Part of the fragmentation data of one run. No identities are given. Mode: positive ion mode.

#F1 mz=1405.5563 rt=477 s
top [>60%]: [714.2707]
high [25-60%]: [715.2756 1405.5552]
mid [5-25%]: [716.2742 649.3208 650.3286 717.2787]
low [<5%]: [607.3046 531.2810 565.2689]

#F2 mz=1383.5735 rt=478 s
top [>60%]: [627.3375 692.2912]
high [25-60%]: [628.3405 1383.5670 353.1702]
mid [5-25%]: [693.2950 694.2892 418.1200 664.2996 275.1737 462.2557 609.3168 419.1249 276.1749 629.3471 659.3103 514.2961 1111.4115 692.4081 601.4807 674.2874 463.2747]

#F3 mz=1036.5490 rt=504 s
top [>60%]: [1036.5485]
high [25-60%]: [353.1696 659.3089 170.0804 284.1474 385.1420]
mid [5-25%]: [275.1751 142.0847 188.0912 660.3146 315.1894 301.1774 230.1533 937.4765 245.1335 462.2583 258.1460 131.0843 285.1580 631.3104 331.1485 354.1749]

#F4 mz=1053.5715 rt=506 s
top [>60%]: [1036.5435 1037.5455 1038.5458 659.3066]
high [25-60%]: [627.3403 693.2942 385.1359 635.3322 315.1859 1030.5281 353.1726 463.2667 649.3107]

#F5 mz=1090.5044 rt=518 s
top [>60%]: [1090.5031]
mid [5-25%]: [681.2928 714.2721 649.3204 715.2804 682.2897 626.2350 650.3237]
low [<5%]: [593.2694 565.2714 717.2695 716.2822 598.2454 531.2825 275.1775 627.3444 398.1200 361.1411 683.2998 300.1561 658.2189 353.1666]

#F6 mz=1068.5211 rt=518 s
top [>60%]: [1068.5210]
high [25-60%]: [353.1706 170.0815 284.1491 627.3376 275.1748]
mid [5-25%]: [659.3115 245.1347 188.0921 315.1888 385.1418 462.2614 628.3384 120.0809 142.0864 285.1558 387.1526 391.1357 418.1227 632.3204 480.2663 276.1764]

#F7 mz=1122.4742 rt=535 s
top [>60%]: [714.2712]
high [25-60%]: [715.2733 649.3207 1122.4749]
mid [5-25%]: [716.2729 650.3230 531.2819 607.3135 607.2706 608.2761 651.3264 469.2283 564.2659 436.1746 639.3174 682.3030]
low [<5%]: [628.3352 714.3842 718.2928 686.2979 266.1029 717.2735]

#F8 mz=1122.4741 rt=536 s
top [>60%]: [714.2703 649.3201]
high [25-60%]: [715.2736 1122.4761]
mid [5-25%]: [650.3256 716.2692 607.2701 531.2764 717.2758 651.3248 564.2581 608.3224 627.3331 565.2750 364.1570 639.3129 347.1498 404.2530]
low [<5%]: [628.3353]

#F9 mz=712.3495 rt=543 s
top [>60%]: [694.3392 634.3164 695.3370]
high [25-60%]: [618.3218 635.3227]
mid [5-25%]: [487.2502 662.3162 619.3256 712.3453 696.3486 473.2332 495.3648 485.2295 153.0585 474.2323 515.2458 636.3234 488.2560 663.3200 168.0465 697.3488 516.2459]

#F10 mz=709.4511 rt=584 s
top [>60%]: [709.4518 493.3144 519.3289]
mid [5-25%]: [216.1416 218.1369 494.3172 520.3348 217.1472 495.3308 706.4631]

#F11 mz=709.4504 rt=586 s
top [>60%]: [493.3123 709.4501 519.3280]
high [25-60%]: [520.3318 218.1394 494.3174]
mid [5-25%]: [707.5120 522.3450 519.4006 706.5186 216.1395 217.1465 254.1006 168.0522 392.2202 219.1409 521.3257]

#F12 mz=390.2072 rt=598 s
top [>60%]: [149.0231]
mid [5-25%]: [167.0352 150.0255 390.2087 166.0656 340.1751]
low [<5%]: [121.0287 151.0316]

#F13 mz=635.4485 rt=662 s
top [>60%]: [635.4497]
mid [5-25%]: [158.9657 168.0484 633.4444]
low [<5%]: [509.3069]

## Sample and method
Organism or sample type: Cyanobacteria
Mass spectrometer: maXis
Dataset: Cyanobacteria Plate 32 33 34
